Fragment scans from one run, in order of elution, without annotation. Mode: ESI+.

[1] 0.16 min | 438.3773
# mass	Rel. Int.
239.150	999
438.374	807
133.084	212
421.348	145
89.060	129
256.972	116
421.213	111
149.024	110
421.371	93
294.945	62
257.971	46
252.880	43
213.968	40
116.972	39
195.057	38
195.125	38
333.917	33
71.088	30
177.107	24
59.062	21
125.099	20
57.072	14

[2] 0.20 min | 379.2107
# mass	Rel. Int.
214.941	999
256.950	225
232.951	171
172.932	156
258.947	148
318.985	141
274.995	135
258.925	100
256.987	98
149.014	90
276.938	85
274.960	80
196.931	54
154.923	41
296.938	40
298.931	37
217.006	34
257.960	33
336.991	33
186.924	28
145.899	28
234.899	23

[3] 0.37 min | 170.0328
# mass	Rel. Int.
170.031	999
152.020	412

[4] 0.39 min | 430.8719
# mass	Rel. Int.
234.917	999
136.940	890
332.894	697
430.867	87
322.711	39
114.894	33
324.707	32
112.895	31
320.721	24
116.891	18
296.880	15
322.724	14
250.777	11
136.967	10

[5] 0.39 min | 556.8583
# mass	Rel. Int.
112.896	999
458.714	950
360.731	754
286.802	747
114.893	698
262.759	579
294.876	544
284.806	398
308.855	387
384.786	299
556.852	296
260.762	290
458.878	245
278.900	236
310.848	231
136.942	224
292.877	213
358.739	206
456.883	183
392.915	162
334.688	156
456.706	133

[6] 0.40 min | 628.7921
# mass	Rel. Int.
628.793	999
530.816	999
292.877	725
332.893	631
530.666	577
234.916	512
448.808	448
112.896	434
236.917	394
358.733	384
136.941	330
530.863	321
334.696	306
284.804	291
334.887	287
268.834	283
308.846	236
430.880	231
580.747	215
334.901	210
432.845	185
138.939	174

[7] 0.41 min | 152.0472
# mass	Rel. Int.
152.050	999
106.079	114
135.104	65
59.050	47

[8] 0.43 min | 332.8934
# mass	Rel. Int.
136.941	999
234.918	664
332.895	162
234.169	19
235.019	18

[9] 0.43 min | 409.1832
# mass	Rel. Int.
409.181	999
310.848	612
114.894	254
136.941	149
212.872	145
176.876	139
112.897	118
234.916	68
348.783	55
212.975	51
308.853	44
251.028	40
236.909	32
138.937	32
327.046	31
94.927	25
212.840	25
310.952	22
311.121	22
210.871	18

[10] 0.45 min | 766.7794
# mass	Rel. Int.
292.880	999
488.831	747
646.600	368
176.879	334
766.787	267
218.944	214
380.179	169
330.161	158
570.810	138
570.837	138
136.946	135
234.918	133
308.851	102
322.883	52
316.918	52
112.888	31

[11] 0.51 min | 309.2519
# mass	Rel. Int.
292.202	999
309.255	804
236.165	245
123.118	129
218.128	94
209.128	91
208.165	40
208.145	33
81.071	29
57.072	24
126.053	23
191.123	22
125.070	21
170.118	18
274.191	17
196.035	15
195.037	15
84.081	14
291.255	12
291.274	12
110.060	11
112.895	10

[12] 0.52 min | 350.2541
# mass	Rel. Int.
350.255	999
59.062	283
308.198	218
333.202	173
332.190	118
297.233	93
315.148	77
333.218	76
255.133	69
171.113	56
195.036	45
332.222	39
292.208	37
195.059	30
318.177	29
292.193	28
333.228	20
332.244	20
119.084	12
57.074	8

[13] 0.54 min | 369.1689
# mass	Rel. Int.
369.174	999
105.070	433
296.163	259
123.127	18
112.895	17

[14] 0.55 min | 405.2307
# mass	Rel. Int.
388.184	999
105.071	369
121.065	269
106.074	190
122.069	158
268.126	146
267.123	84
147.066	56
129.055	54
93.071	45
69.036	40
370.170	37
148.070	24
282.107	24
387.179	23
94.075	21
111.044	21
376.259	21
130.059	15
386.948	15
83.051	14
77.040	13

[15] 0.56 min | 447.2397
# mass	Rel. Int.
447.239	999
59.063	290
430.194	88
60.069	71
195.034	44
387.121	23
105.068	19
430.208	18
349.159	16
253.081	9
133.061	7

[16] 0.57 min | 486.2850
# mass	Rel. Int.
486.286	999
100.113	318
387.177	115
426.132	20
83.084	6

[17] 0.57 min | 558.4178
# mass	Rel. Int.
558.417	999
541.393	370
175.133	103
117.091	82
233.173	72
59.052	56
291.218	42
349.255	29
407.304	26
556.627	12
57.037	12
182.189	11
101.100	10
556.685	10
426.143	10
183.195	10
454.176	9
157.124	8
99.082	8
115.072	7
541.445	6
483.369	6

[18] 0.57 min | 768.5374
# mass	Rel. Int.
376.258	999
393.285	792
768.535	180
751.510	172
394.270	25
375.057	22
302.185	14

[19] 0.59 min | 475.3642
# mass	Rel. Int.
475.365	999
376.261	654
59.064	147
100.114	88
415.212	80
375.066	41
89.109	34
302.190	29
60.065	29
88.079	28
302.201	17
209.127	17
414.218	16
355.072	14
83.093	12
380.085	11
376.315	7
72.082	7
302.174	7

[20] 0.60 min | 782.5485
# mass	Rel. Int.
390.275	999
407.300	923
376.258	543
368.269	223
377.264	193
378.267	173
393.280	173
782.555	169
394.298	167
379.260	109
396.233	97
395.291	79
396.214	77
396.292	77
398.229	66
453.172	44
765.541	35
415.212	34
395.271	25
379.290	24
414.213	17

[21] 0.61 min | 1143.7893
# mass	Rel. Int.
393.286	999
768.537	756
376.260	549
751.510	305
1143.790	165

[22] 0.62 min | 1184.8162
# mass	Rel. Int.
434.313	999
809.563	317
1184.817	142
376.259	17

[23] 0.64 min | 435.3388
# mass	Rel. Int.
418.305	999
59.063	935
376.256	500
418.220	451
375.244	186
119.085	176
120.089	121
60.065	104
377.271	102
374.234	81
302.187	68
293.184	58
135.082	53
292.206	48
390.265	47
314.981	46
121.093	41

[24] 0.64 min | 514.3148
# mass	Rel. Int.
514.314	999
415.213	143
100.113	132
414.211	110
416.216	85
119.085	56
452.174	26
83.087	25
281.140	24
454.158	13
135.075	11
454.135	9
171.138	8

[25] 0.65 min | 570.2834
# mass	Rel. Int.
195.035	999
570.285	890
116.968	150
134.978	32
376.260	30
152.987	21
535.327	14
568.486	10

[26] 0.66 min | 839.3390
# mass	Rel. Int.
453.167	999
425.134	257
839.339	147
414.220	28

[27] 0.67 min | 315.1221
# mass	Rel. Int.
149.058	999
105.033	160
232.988	150
280.239	72
280.231	43
98.977	43
98.972	26
187.109	23
77.043	23
116.982	19
196.908	12

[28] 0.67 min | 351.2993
# mass	Rel. Int.
351.299	999
278.210	285
123.116	127
212.166	45
81.071	24
334.275	15
333.278	15
58.069	12
84.083	10
95.085	8
167.145	8
250.215	8
333.213	8
315.190	7
334.238	6
260.199	5

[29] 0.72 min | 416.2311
# mass	Rel. Int.
119.086	999
120.089	589
135.081	99
136.086	71
91.055	38
107.087	28
281.141	24
282.147	19
296.121	18
133.065	15
399.249	15
115.055	15
108.089	14
117.069	14
92.061	12

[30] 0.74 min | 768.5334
# mass	Rel. Int.
376.259	999
393.286	530
768.535	147
751.506	83
454.169	24
453.168	20
394.271	11
392.255	11

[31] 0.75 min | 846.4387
# mass	Rel. Int.
415.210	999
432.237	458
846.439	240
119.086	136
281.137	52
135.082	26
430.204	23
431.212	22
376.260	20
432.293	19
295.117	18
397.205	17
454.175	14
431.241	10

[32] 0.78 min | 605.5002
# mass	Rel. Int.
230.248	999
605.498	928
411.306	37
570.371	28
212.234	23
264.169	21
455.169	19
207.105	15
263.161	14
532.292	14
231.252	11
603.581	11
588.392	11

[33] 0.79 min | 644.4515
# mass	Rel. Int.
230.247	999
644.454	409
450.303	114
627.414	36
253.189	19
600.402	12

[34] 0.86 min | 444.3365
# mass	Rel. Int.
376.257	999
330.214	624
427.307	533
195.034	360
427.241	355
315.183	305
177.123	228
59.064	198
85.033	79

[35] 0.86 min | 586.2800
# mass	Rel. Int.
586.283	999
195.036	896
116.967	104
478.324	89
392.260	55
526.241	35
134.979	32
525.973	29
434.258	23
374.238	15
356.896	14

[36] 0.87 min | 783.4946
# mass	Rel. Int.
392.254	999
374.237	112
308.204	81
376.270	60
527.189	53
279.091	48
766.491	48
376.253	45
603.370	43
451.319	37
393.253	34
667.072	30
393.284	12
390.225	11

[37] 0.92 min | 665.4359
# mass	Rel. Int.
665.436	999
563.367	172
647.420	113
581.373	55
462.285	49
396.241	31
507.313	25
406.227	17
479.299	13
497.334	13
480.291	12
423.259	10
647.397	9
489.303	8
545.354	8
497.311	7
365.142	7
507.300	6

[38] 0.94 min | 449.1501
# mass	Rel. Int.
393.084	999
449.150	802
337.018	554
342.991	135
260.991	118
232.914	112
163.023	70
147.114	22

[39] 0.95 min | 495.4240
# mass	Rel. Int.
495.422	999
437.371	378
331.166	364
59.061	324
478.285	125
339.112	105
306.278	100
420.352	78
374.926	74
59.073	59
195.041	53

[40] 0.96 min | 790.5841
# mass	Rel. Int.
790.580	999
605.548	199
773.559	123
175.131	37
117.090	18
233.177	13
693.472	11
59.054	9
465.340	9
693.493	9
115.076	8
291.221	8
414.206	6

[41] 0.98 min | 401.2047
# mass	Rel. Int.
401.206	999
59.063	985
296.961	104
340.934	38
236.934	29
264.190	23
59.086	18
187.113	13

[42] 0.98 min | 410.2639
# mass	Rel. Int.
149.024	999
393.258	653
410.267	614
393.228	433
375.250	288
261.155	192
309.192	126
113.135	114
207.109	103
57.074	99
351.186	89
393.289	71
366.023	68
167.037	46
224.142	45
319.185	43
225.146	36
208.114	34
309.212	21

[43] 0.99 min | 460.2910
# mass	Rel. Int.
363.308	999
380.334	354
195.120	208
280.270	195
133.085	150
443.252	78
363.336	61
257.245	60
358.245	53
195.034	39
119.084	30
89.061	26
401.202	19
71.091	16
151.105	11

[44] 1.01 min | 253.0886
# mass	Rel. Int.
195.036	999
116.968	785
59.063	444
253.089	135
134.977	66
152.988	42
114.951	31
88.937	30
159.017	21
195.061	19
235.202	18
157.105	12

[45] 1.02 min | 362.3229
# mass	Rel. Int.
362.327	999
300.287	364
164.079	214
163.076	198
345.162	130
165.080	129
105.035	83
106.037	78
256.267	71
327.258	34
146.120	28
107.041	22
193.161	21
327.243	21
132.104	20
165.095	20
119.093	17
91.065	14
81.072	14
107.034	12
172.940	10
72.080	10

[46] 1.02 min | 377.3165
# mass	Rel. Int.
256.963	999
377.312	686
274.973	266
304.230	184
123.118	85
98.977	73
238.177	60
335.001	52
317.025	44
214.951	36
276.230	35
292.971	24
292.206	24
187.919	19
272.848	17
316.944	13
303.185	12
67.058	12

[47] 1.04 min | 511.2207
# mass	Rel. Int.
511.223	999
393.147	343
433.174	114
390.974	81
119.084	71
315.100	61
119.091	30
390.960	27
306.885	24
215.048	20
83.046	12
91.063	10
175.017	9
133.083	8

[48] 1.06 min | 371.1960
# mass	Rel. Int.
59.063	999
371.198	309
268.263	240
195.035	54
116.969	45
329.004	33
353.303	27
335.293	26
232.982	25
211.208	21
195.051	20
336.303	20
85.101	13

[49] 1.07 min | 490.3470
# mass	Rel. Int.
490.353	999
431.217	310
296.253	102
404.166	50
104.108	34
195.027	33
85.032	32
431.239	21
145.052	18
285.236	8

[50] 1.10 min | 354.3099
# mass	Rel. Int.
59.062	999
294.009	509
175.131	393
337.229	363
312.963	350
319.268	295
337.190	242
337.270	242
271.936	217
234.000	202
103.075	167
97.102	130
95.084	129
319.232	118
294.936	113
163.134	42
119.084	36

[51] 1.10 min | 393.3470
# mass	Rel. Int.
376.259	999
393.347	103
302.184	63
292.200	35
293.184	27
209.126	24
358.250	23
320.257	21
275.173	20

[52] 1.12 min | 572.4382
# mass	Rel. Int.
572.431	999
555.405	333
177.110	106
133.085	105
415.248	68
490.291	59
89.064	53
195.038	46
275.273	33
537.429	31
221.141	30
229.219	20
309.187	12

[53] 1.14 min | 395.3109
# mass	Rel. Int.
395.311	999
378.265	521
201.045	45
256.957	44
295.192	37
294.200	37
274.275	32
314.990	30
195.123	30
274.935	28
255.212	27
378.239	25
89.060	24
195.045	24
303.199	22
334.856	16
59.061	11

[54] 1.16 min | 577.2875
# mass	Rel. Int.
577.290	999
456.954	114
59.062	110
560.381	101
560.364	42
559.375	31
374.941	26
104.101	18
89.062	17
299.112	15
278.216	15
59.086	14
559.357	10

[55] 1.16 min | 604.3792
# mass	Rel. Int.
604.377	999
263.165	412
177.126	318
207.103	263
531.297	183
587.232	73
469.112	59
587.342	53
475.228	48
87.044	46
410.272	44
359.163	41
219.134	40
121.065	36
475.210	36
163.072	14
587.248	13

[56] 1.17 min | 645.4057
# mass	Rel. Int.
645.405	999
524.981	114
59.064	93
541.231	58
583.293	43

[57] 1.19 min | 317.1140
# mass	Rel. Int.
317.113	999
256.962	614
274.974	223
300.265	151
282.252	143
196.919	137
246.225	88
98.977	74
136.928	71
55.059	69
196.978	52
172.945	16

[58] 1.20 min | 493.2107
# mass	Rel. Int.
493.213	999
375.141	229
415.159	221
451.276	94
420.229	46
83.050	44
91.055	21
373.008	14
363.158	14
251.050	12
119.089	8

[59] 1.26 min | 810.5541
# mass	Rel. Int.
810.550	999
616.174	374
793.528	93
291.235	19
557.163	15
133.085	15
667.362	13
195.033	13
177.110	12
335.258	11
89.061	10
247.204	10
749.505	9
221.144	7
807.963	6
291.220	6
687.185	6
555.384	5

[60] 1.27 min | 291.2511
# mass	Rel. Int.
245.225	999
151.090	735
199.145	563
187.146	436
181.123	429
273.209	395
274.186	330
186.104	326
273.219	320
89.062	301
256.180	255
109.104	250
229.196	241
203.137	227
158.104	201
135.086	185
119.082	174

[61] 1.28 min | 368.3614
# mass	Rel. Int.
368.360	999
282.281	430
325.316	394
307.980	350
350.310	348
333.268	294
333.286	294
70.067	286
351.296	231
149.026	185
135.121	176
305.277	166
311.300	151
280.260	127
264.016	123
351.802	107
332.264	104
309.041	100
89.106	90
307.989	67
59.065	44
351.238	36

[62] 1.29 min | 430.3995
# mass	Rel. Int.
430.398	999
59.062	836
350.302	401
59.069	376
413.301	363
371.270	275
85.028	214
311.293	189
287.242	181

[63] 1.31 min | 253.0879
# mass	Rel. Int.
195.035	999
116.968	781
59.063	339
253.089	114
134.979	51
114.954	38
88.938	33
195.137	15
159.010	13
152.989	13

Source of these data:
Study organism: Mus musculus
Run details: material: Sciatic Nerve; health: control; genotype: db/m control; method: positive ion mode
Title: Metabolomics Workbench ST000667 - GNPS - Diabetic Microvascular Plasma/Tissue Comparison
